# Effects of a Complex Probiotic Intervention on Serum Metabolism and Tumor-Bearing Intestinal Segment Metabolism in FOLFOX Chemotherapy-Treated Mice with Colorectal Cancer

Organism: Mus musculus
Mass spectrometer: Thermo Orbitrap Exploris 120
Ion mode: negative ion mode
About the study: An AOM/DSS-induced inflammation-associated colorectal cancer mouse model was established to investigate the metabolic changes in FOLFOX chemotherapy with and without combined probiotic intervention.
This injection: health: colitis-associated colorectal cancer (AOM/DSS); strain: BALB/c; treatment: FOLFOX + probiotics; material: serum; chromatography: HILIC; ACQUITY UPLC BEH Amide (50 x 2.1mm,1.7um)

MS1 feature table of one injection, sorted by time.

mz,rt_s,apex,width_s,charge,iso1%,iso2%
122.024,225,2.4e4,6,-,-,-
424.145,225,2.4e4,3,-,-,-
569.145,225,2.4e4,3,-,-,-
223.027,225,2.4e4,6,-,-,-
155.046,225,2.1e4,6,-,-,-
361.085,225,2.1e4,3,-,-,-
149.944,225,2.0e4,6,-,-,-
590.130,225,2.0e4,3,-,-,-
302.100,226,6.5e5,3,1,10,-
210.053,226,5.4e5,3,-,-,-
193.035,226,4.3e5,3,-,-,-
228.063,226,3.0e5,3,-,-,-
131.034,226,2.4e5,3,-,-,-
299.096,226,1.8e5,3,-,-,-
203.028,226,1.7e5,14,-,-,-
285.069,226,1.6e5,3,-,-,-
284.089,226,8.1e4,3,-,-,-
277.216,226,5.8e4,23,-,-,-
206.021,226,5.7e4,4,-,-,-
388.148,226,4.6e4,3,-,-,-
267.232,226,4.6e4,11,-,-,-
361.073,226,3.4e4,6,-,-,-
139.001,226,2.9e4,4,-,-,-
299.258,226,2.8e4,4,-,-,-
138.980,226,2.6e4,3,-,-,-
245.075,226,2.5e4,3,-,-,-
249.015,226,2.1e4,8,-,-,-
209.045,226,2.1e4,12,-,-,-
189.012,227,2.7e5,9,-,-,-
201.996,227,2.2e5,4,-,-,-
188.056,227,1.7e5,3,-,-,-
216.023,227,1.0e5,11,-,-,-
278.012,227,4.2e4,5,-,-,-
246.013,227,3.9e4,8,-,-,-
330.031,227,3.5e4,25,-,-,-
220.007,227,2.8e4,11,-,-,-
121.032,228,6.3e5,4,-,-,-
258.070,228,3.4e4,4,-,-,-
581.103,228,3.4e4,5,-,-,-
146.957,228,2.7e4,4,-,-,-
307.051,228,2.4e4,3,-,-,-
641.124,228,2.1e4,5,-,-,-
747.088,228,2.0e4,5,-,-,-
147.963,228,3.1e4,19,-,-,-
577.058,228,2.7e4,6,-,-,-
497.035,228,2.0e4,7,-,-,-
214.048,229,4.9e5,3,-,-,-
299.025,229,3.4e4,3,-,-,-
273.072,229,2.9e4,5,-,-,-
579.038,229,2.9e4,6,-,-,-
429.026,229,2.6e4,11,-,-,-
296.051,229,2.3e4,3,-,-,-
174.040,230,7.3e5,3,-,-,-
492.990,230,3.6e4,19,-,-,-
555.076,230,2.8e4,7,1,24,-
511.029,230,2.5e4,6,-,-,-
601.019,230,2.3e4,5,-,-,-
677.013,230,2.1e4,6,-,-,-
404.104,231,6.1e4,5,1,13,-
661.040,231,3.3e4,6,-,-,-
146.958,231,2.7e4,9,-,-,-
450.979,231,2.4e4,19,-,-,-
595.011,231,2.0e4,6,-,-,-
147.029,231,1.1e5,5,-,-,-
152.059,233,4.4e5,2,-,-,-
146.046,233,3.1e5,4,1,6,-
416.178,233,8.9e4,2,-,-,-
237.037,233,6.0e4,4,-,-,-
231.023,233,4.7e4,3,-,-,-
250.030,233,2.6e4,7,-,-,-
320.110,233,2.0e4,4,-,-,-
256.044,234,3.7e4,6,-,-,-
338.047,234,2.2e4,5,-,-,-
288.120,235,3.1e4,5,-,-,-
245.077,236,2.4e4,3,-,-,-
300.085,237,2.5e5,3,-,-,-
226.048,237,2.0e5,3,-,-,-
162.939,237,3.4e4,19,-,-,-
503.210,237,2.6e4,3,-,-,-
186.038,237,2.4e4,14,-,-,-
278.000,238,9.8e4,19,-,-,-
232.978,238,2.9e4,19,-,-,-
239.114,241,2.0e5,4,1,10,-
324.092,241,5.5e4,4,-,-,-
321.117,241,2.9e4,4,-,-,-
590.966,241,2.3e4,12,-,-,-
89.024,241,1.8e5,4,-,-,-
386.032,241,5.2e4,3,-,-,-
508.963,241,2.9e4,19,-,-,-
133.014,242,2.3e5,3,-,-,-
312.108,242,4.4e4,5,-,-,-
167.931,243,3.7e4,19,-,-,-
344.957,243,3.3e4,13,-,-,-
426.960,243,3.2e4,17,-,-,-
355.977,243,3.2e4,15,-,-,-
381.008,243,2.3e4,18,-,-,-
442.992,243,2.2e4,13,-,-,-
247.989,243,2.1e4,19,-,-,-
225.099,244,1.1e5,4,-,-,-
463.011,244,2.4e4,13,-,-,-
